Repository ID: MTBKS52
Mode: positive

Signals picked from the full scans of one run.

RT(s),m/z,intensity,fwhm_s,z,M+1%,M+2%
356,689.152,7.1e0,5,-,-,-
357,1461.816,1.6e1,5,-,-,-
358,141.962,4.4e1,8,-,-,-
358,112.022,2.1e1,6,-,-,-
358,111.526,6.1e0,4,-,-,-
358,171.998,1.6e1,5,-,-,-
360,102.021,1.7e1,6,-,-,-
360,141.002,8.6e0,5,-,-,-
360,117.939,7.7e0,4,-,-,-
361,143.049,8.9e0,5,-,-,-
361,100.513,1.6e1,18,-,-,-
362,143.957,8.4e0,5,-,-,-
362,130.013,2.9e1,18,-,-,-
362,149.959,1.3e1,6,-,-,-
362,145.955,8.1e0,3,-,-,-
363,171.989,1.0e1,8,-,-,-
363,111.525,1.0e1,5,-,-,-
364,775.155,1.7e1,4,-,-,-
365,114.974,1.2e1,9,-,-,-
366,169.979,2.1e1,9,-,-,-
368,690.159,2.9e1,4,-,-,-
368,182.975,2.0e1,4,-,-,-
368,110.022,2.0e1,14,-,-,-
368,139.990,1.6e1,3,-,-,-
368,158.005,3.6e1,4,-,-,-
369,211.123,1.2e1,4,-,-,-
369,184.991,1.0e1,6,-,-,-
369,241.877,1.1e1,4,-,-,-
371,139.994,1.2e1,4,-,-,-
372,176.968,5.8e0,3,-,-,-
372,165.994,5.1e0,4,-,-,-
372,169.985,2.3e1,3,-,-,-
372,143.045,1.2e1,3,-,-,-
373,199.991,5.6e0,6,-,-,-
374,115.080,1.9e1,3,-,-,-
374,112.521,7.1e0,7,-,-,-
375,342.292,1.2e1,3,-,-,-
375,149.959,7.1e0,6,-,-,-
375,140.958,7.1e0,6,-,-,-
376,137.968,5.8e0,2,-,-,-
377,241.884,1.2e1,4,-,-,-
377,110.024,2.5e1,22,-,-,-
377,331.077,1.3e1,5,-,-,-
377,599.137,7.1e0,2,-,-,-
379,430.109,3.5e1,3,-,-,-
379,131.974,7.1e0,8,-,-,-
379,114.975,1.3e1,18,-,-,-
379,100.514,1.2e1,10,-,-,-
379,126.967,7.8e0,6,-,-,-
379,147.971,7.1e0,2,-,-,-
380,179.147,1.9e1,3,-,-,-
381,112.972,1.8e1,3,-,-,-
381,130.011,1.5e1,8,-,-,-
381,139.989,1.1e1,7,-,-,-
381,208.944,1.0e1,4,-,-,-
381,258.880,7.1e0,4,-,-,-
381,117.941,6.4e0,7,-,-,-
381,110.523,5.1e0,4,-,-,-
382,478.121,1.1e1,3,-,-,-
383,145.930,1.4e1,5,-,-,-
384,156.970,1.3e1,9,-,-,-
384,143.964,1.3e1,7,-,-,-
384,117.967,1.1e1,5,-,-,-
384,143.042,9.0e0,7,-,-,-
384,778.180,3.8e1,4,1,39,-
384,807.641,9.1e0,3,-,-,-
385,556.128,3.1e1,3,-,-,-
385,417.062,1.1e1,4,-,-,-
385,149.960,1.0e1,5,-,-,-
386,186.960,4.9e1,6,-,-,-
386,223.986,8.0e0,6,-,-,-
386,141.963,4.8e1,11,-,-,-
386,117.961,7.1e0,5,-,-,-
387,100.015,7.1e0,11,-,-,-
387,269.142,9.1e0,4,-,-,-
388,154.988,1.9e1,4,-,-,-
389,112.521,6.1e0,3,-,-,-
389,111.991,3.1e1,22,-,-,-
389,159.965,1.3e1,15,-,-,-
389,139.022,6.1e0,4,-,-,-
390,143.968,1.2e1,4,-,-,-
390,171.995,1.6e1,3,-,-,-
390,117.937,6.5e0,4,-,-,-
391,111.529,9.1e0,7,-,-,-
392,112.021,3.0e1,28,-,-,-
393,139.990,1.7e1,13,-,-,-
393,115.969,1.7e1,11,-,-,-
393,169.978,1.6e1,6,-,-,-
394,145.934,1.6e1,10,-,-,-
394,165.978,6.1e0,5,-,-,-
395,111.992,2.6e1,7,-,-,-
395,102.020,2.2e1,14,-,-,-
395,140.957,7.1e0,5,-,-,-
395,114.972,7.1e0,4,-,-,-
395,171.995,2.1e1,6,-,-,-
396,186.954,5.0e1,8,-,-,-
396,208.931,9.1e0,4,-,-,-
396,186.962,5.0e1,4,-,-,-
396,112.964,1.7e1,7,-,-,-
397,171.150,7.1e0,5,-,-,-
397,117.973,6.1e0,3,-,-,-
398,315.224,2.1e1,5,-,-,-
398,130.009,1.5e1,4,-,-,-
399,184.983,1.3e1,11,-,-,-
399,126.960,7.9e0,5,-,-,-
399,102.095,7.1e0,4,-,-,-
400,114.976,1.1e1,8,-,-,-
400,137.970,1.0e1,5,-,-,-
400,149.954,9.5e0,7,-,-,-
400,114.981,8.1e0,5,-,-,-
401,100.514,1.5e1,5,-,-,-
401,303.861,9.1e0,3,-,-,-
401,111.988,2.7e1,7,-,-,-
401,258.884,1.1e1,7,-,-,-
401,141.004,7.1e0,4,-,-,-
402,111.524,1.0e1,11,-,-,-
403,115.970,1.5e1,3,-,-,-
403,112.959,7.5e0,6,-,-,-
403,236.919,7.2e0,3,-,-,-
403,110.526,6.1e0,2,-,-,-
404,141.960,4.9e1,3,-,-,-
406,171.992,1.9e1,13,-,-,-
406,303.876,1.3e1,2,-,-,-
406,113.015,8.6e0,5,-,-,-
406,129.957,6.1e0,5,-,-,-
407,159.966,1.5e1,4,-,-,-
407,115.976,1.5e1,5,-,-,-
407,137.993,7.2e0,9,-,-,-
408,139.988,1.2e1,7,-,-,-
408,208.944,9.0e0,5,-,-,-
409,111.987,3.0e1,5,-,-,-
409,143.043,1.0e1,10,-,-,-
409,102.095,8.4e0,4,-,-,-
410,110.023,2.6e1,22,-,-,-
410,127.966,6.1e0,4,-,-,-
410,113.020,5.5e0,5,-,-,-
411,169.981,1.9e1,5,-,-,-
412,130.014,2.3e1,8,-,-,-
412,139.992,1.7e1,6,-,-,-
412,117.940,1.1e1,2,-,-,-
412,131.975,6.1e0,5,-,-,-
413,140.998,9.1e0,7,-,-,-
413,117.969,8.1e0,3,-,-,-
413,116.980,7.1e0,5,-,-,-
413,112.021,2.7e1,20,-,-,-
414,147.972,6.1e0,8,-,-,-
414,112.524,6.1e0,4,-,-,-
415,158.006,3.6e1,18,-,-,-
415,111.526,1.0e1,5,-,-,-
416,159.966,1.8e1,5,-,-,-
416,155.978,9.4e0,3,-,-,-
416,141.963,5.0e1,11,-,-,-
416,143.968,1.0e1,4,-,-,-
416,143.053,8.8e0,4,-,-,-
417,137.987,9.2e0,4,-,-,-
418,267.151,7.9e0,3,-,-,-
418,111.523,1.4e1,4,-,-,-
418,112.519,5.1e0,3,-,-,-
419,102.100,8.5e0,6,-,-,-
420,112.967,1.7e1,7,-,-,-
420,112.023,3.1e1,9,-,-,-
420,557.131,1.2e1,4,-,-,-
421,497.119,3.2e1,4,-,-,-
421,600.276,7.6e0,5,-,-,-
421,112.020,3.3e1,8,-,-,-
421,113.025,9.1e0,4,-,-,-
421,498.133,5.1e0,4,-,-,-
422,159.970,1.7e1,6,-,-,-
422,275.891,6.7e0,4,-,-,-
423,208.942,7.1e0,7,-,-,-
423,839.121,6.1e0,4,-,-,-
423,154.990,2.5e1,7,-,-,-
423,169.982,2.0e1,7,-,-,-
424,112.524,7.1e0,2,-,-,-
424,199.989,7.1e0,3,-,-,-
424,242.882,7.1e0,3,-,-,-
424,158.006,3.7e1,15,-,-,-
426,111.989,2.7e1,9,-,-,-
426,117.936,7.1e0,4,-,-,-
427,549.116,1.7e1,3,-,-,-
427,100.514,1.5e1,17,-,-,-
427,208.943,6.1e0,5,-,-,-
428,137.961,6.1e0,3,-,-,-
428,194.580,8.6e0,2,-,-,-
429,712.324,3.2e1,3,-,-,-
429,679.408,2.3e1,3,-,-,-
429,713.333,4.3e1,3,-,-,-
430,385.134,4.5e1,6,-,-,-
430,213.147,2.5e1,2,-,-,-
430,135.121,1.8e1,3,-,-,-
430,223.125,7.1e0,4,-,-,-
430,121.104,6.1e0,4,-,-,-
430,307.076,3.7e1,5,-,-,-
430,360.259,3.5e1,4,-,-,-
430,154.987,2.6e1,3,-,-,-
430,235.166,2.4e1,5,-,-,-
430,424.138,2.1e1,3,-,-,-
430,159.972,1.4e1,4,-,-,-
431,374.274,2.7e1,2,-,-,-
431,177.131,2.3e1,4,-,-,-
431,117.966,9.1e0,5,-,-,-
431,186.956,3.9e1,6,-,-,-
431,126.959,8.1e0,5,-,-,-
431,112.515,5.1e0,4,-,-,-
432,467.242,7.1e0,7,-,-,-
433,182.969,2.8e1,6,-,-,-
433,498.140,8.9e0,5,-,-,-
433,143.048,1.1e1,7,-,-,-
434,223.988,7.1e0,5,-,-,-
434,113.019,7.1e0,5,-,-,-
435,117.941,1.1e1,4,-,-,-
436,169.974,1.9e1,3,-,-,-
436,154.993,2.2e1,6,-,-,-
436,125.964,6.1e0,3,-,-,-
437,112.021,3.5e1,7,-,-,-
438,141.961,4.4e1,4,-,-,-
438,258.888,9.7e0,6,-,-,-
438,114.978,8.0e0,5,-,-,-
439,111.991,2.5e1,13,-,-,-
439,143.968,1.1e1,5,-,-,-
439,142.968,1.0e1,4,-,-,-
440,187.963,1.1e1,3,-,-,-
441,130.011,2.0e1,14,-,-,-
441,112.523,7.1e0,4,-,-,-
441,139.992,1.8e1,5,-,-,-
441,143.047,9.1e0,5,-,-,-
442,102.094,7.1e0,8,-,-,-
442,100.014,6.1e0,5,-,-,-
442,226.183,2.1e1,4,-,-,-
443,169.979,2.0e1,4,-,-,-
443,113.018,8.1e0,6,-,-,-
444,101.012,5.5e0,4,-,-,-
444,199.987,6.1e0,6,-,-,-
445,139.988,1.5e1,4,-,-,-
445,145.935,1.5e1,4,-,-,-
447,158.008,3.1e1,5,-,-,-
448,102.019,2.1e1,6,-,-,-
448,141.965,4.9e1,11,-,-,-
448,110.023,2.8e1,30,-,-,-
448,467.255,7.1e0,5,-,-,-
449,112.019,3.3e1,5,-,-,-
449,199.980,6.1e0,5,-,-,-
449,171.993,1.9e1,4,-,-,-
449,143.044,8.9e0,4,-,-,-
450,159.964,1.7e1,6,-,-,-
450,100.517,1.5e1,11,-,-,-
450,143.966,1.2e1,4,-,-,-
450,303.876,1.2e1,3,-,-,-
450,117.961,9.1e0,5,-,-,-
451,115.966,1.9e1,6,-,-,-
451,140.997,8.1e0,5,-,-,-
451,271.889,6.1e0,5,-,-,-
452,323.066,2.3e1,5,-,-,-
452,165.127,3.6e1,6,-,-,-
452,158.006,3.1e1,7,-,-,-
452,147.121,2.5e1,5,-,-,-
452,111.523,1.5e1,4,-,-,-
453,111.988,2.3e1,6,-,-,-
453,241.881,1.6e1,7,-,-,-
453,126.960,9.8e0,2,-,-,-
453,112.519,7.1e0,10,-,-,-
454,154.994,2.7e1,4,-,-,-
454,169.982,1.9e1,5,-,-,-
454,449.237,7.1e0,4,-,-,-
454,719.366,2.2e1,3,-,-,-
454,112.957,8.1e0,5,-,-,-
455,150.139,1.2e1,5,-,-,-
455,196.591,6.1e0,6,-,-,-
455,196.139,3.4e1,3,-,-,-
455,376.292,2.2e1,3,-,-,-
455,253.068,1.5e1,3,-,-,-
455,686.416,1.2e1,4,-,-,-
456,278.211,5.0e1,3,-,-,-
456,685.404,4.4e1,5,-,-,-
456,177.129,3.5e1,5,-,-,-
456,718.358,2.7e1,4,-,-,-
456,115.971,1.4e1,7,-,-,-
456,736.329,1.3e1,3,-,-,-
456,195.584,5.4e0,4,-,-,-
457,387.150,4.6e1,6,-,-,-
457,386.148,2.2e1,6,-,-,-
457,369.183,2.1e1,5,-,-,-
457,186.961,4.3e1,4,-,-,-
457,481.295,2.5e1,3,-,-,-
458,110.021,2.2e1,4,-,-,-
458,102.018,1.0e1,4,-,-,-
458,593.209,9.1e0,5,-,-,-
458,100.019,7.1e0,3,-,-,-
459,115.967,1.7e1,5,-,-,-
459,143.047,8.1e0,4,-,-,-
459,112.524,7.1e0,4,-,-,-
459,269.166,1.2e1,4,-,-,-
459,184.984,1.2e1,5,-,-,-
461,309.096,2.6e1,3,-,-,-
461,598.281,1.0e1,4,-,-,-
461,310.081,2.6e1,4,-,-,-
461,133.104,2.3e1,4,-,-,-
461,121.106,1.6e1,5,-,-,-
461,141.097,5.1e0,4,-,-,-
462,135.120,2.3e1,6,-,-,-
462,117.965,9.1e0,3,-,-,-
462,123.080,7.1e0,5,-,-,-
462,273.076,2.5e1,5,-,-,-
462,184.980,7.1e0,5,-,-,-
463,137.136,2.7e1,6,-,-,-
463,268.075,2.5e1,5,-,-,-
463,273.070,2.2e1,3,-,-,-
463,480.210,1.1e1,4,-,-,-
463,167.147,6.2e0,4,-,-,-
463,113.022,9.1e0,5,-,-,-
465,159.967,1.2e1,6,-,-,-
465,303.875,1.1e1,7,-,-,-
466,110.024,3.0e1,21,-,-,-
466,154.994,2.3e1,6,-,-,-
466,130.012,1.9e1,13,-,-,-
467,141.006,8.1e0,3,-,-,-
467,102.098,6.1e0,6,-,-,-
468,115.973,1.7e1,6,-,-,-
468,467.253,1.1e1,5,-,-,-
468,153.007,6.1e0,6,-,-,-
468,171.998,1.5e1,4,-,-,-
469,145.938,1.1e1,5,-,-,-
469,143.975,7.6e0,4,-,-,-
469,100.014,6.7e0,4,-,-,-
470,111.988,2.4e1,11,-,-,-
470,139.992,2.0e1,8,-,-,-
470,110.527,5.1e0,6,-,-,-
471,241.879,1.6e1,6,-,-,-
471,111.526,1.1e1,6,-,-,-
471,147.966,9.4e0,4,-,-,-
473,184.976,1.7e1,7,-,-,-
473,159.965,1.5e1,5,-,-,-
473,113.018,9.1e0,5,-,-,-
474,102.018,1.5e1,6,-,-,-
474,117.957,6.5e0,6,-,-,-
475,169.977,1.9e1,5,-,-,-
475,114.971,9.1e0,6,-,-,-
475,158.005,3.5e1,22,-,-,-
475,607.274,3.3e1,6,-,-,-
475,111.990,3.1e1,9,-,-,-
475,154.990,2.3e1,5,-,-,-
475,112.519,1.1e1,11,-,-,-
475,156.964,1.1e1,7,-,-,-
476,257.220,3.8e1,5,-,-,-
476,283.237,2.9e1,6,-,-,-
476,685.213,6.1e0,5,-,-,-
476,117.935,5.6e0,5,-,-,-
476,639.199,4.3e1,7,-,-,-
476,111.526,1.1e1,2,-,-,-
476,145.929,8.1e0,5,-,-,-
476,681.225,7.4e0,5,-,-,-
477,513.250,1.7e1,5,-,-,-
477,636.180,1.5e1,8,-,-,-
477,551.293,2.2e1,4,-,-,-
477,608.283,1.3e1,5,-,-,-
477,116.977,8.1e0,5,-,-,-
477,236.934,8.1e0,5,-,-,-
477,304.875,6.1e0,4,-,-,-
478,640.212,1.4e1,4,-,-,-
478,141.960,4.0e1,5,-,-,-
478,113.020,7.4e0,3,-,-,-
479,143.039,8.1e0,5,-,-,-
479,486.264,6.1e0,5,-,-,-
479,117.964,9.2e0,7,-,-,-
480,100.514,1.9e1,21,-,-,-
480,547.254,1.5e1,4,-,-,-
480,116.983,7.1e0,4,-,-,-
481,130.013,2.3e1,9,-,-,-
482,115.974,2.3e1,4,-,-,-
482,154.992,2.2e1,3,-,-,-
482,102.019,1.6e1,3,-,-,-
482,100.020,6.7e0,5,-,-,-
483,130.011,1.9e1,8,-,-,-
483,126.960,9.1e0,2,-,-,-
484,112.518,8.4e0,5,-,-,-
484,113.020,6.1e0,4,-,-,-
485,110.526,6.1e0,5,-,-,-
486,114.972,1.1e1,5,-,-,-
487,112.966,1.6e1,5,-,-,-
487,145.929,1.1e1,4,-,-,-
487,139.990,2.1e1,11,-,-,-
488,140.990,1.3e1,4,-,-,-
488,142.969,8.6e0,4,-,-,-
488,236.937,8.1e0,4,-,-,-
489,102.017,1.4e1,5,-,-,-
489,131.970,9.1e0,3,-,-,-
490,149.959,8.1e0,7,-,-,-
491,100.016,8.1e0,2,-,-,-
491,112.523,6.9e0,3,-,-,-
491,156.971,1.8e1,3,-,-,-
491,208.942,8.1e0,3,-,-,-
492,112.525,1.0e1,3,-,-,-
492,143.046,9.1e0,6,-,-,-
494,115.968,1.8e1,9,-,-,-
495,169.978,1.9e1,15,-,-,-
495,258.884,1.3e1,12,-,-,-
495,236.930,1.1e1,7,-,-,-
495,171.992,1.8e1,4,-,-,-
496,130.014,2.1e1,16,-,-,-
496,100.018,6.1e0,3,-,-,-
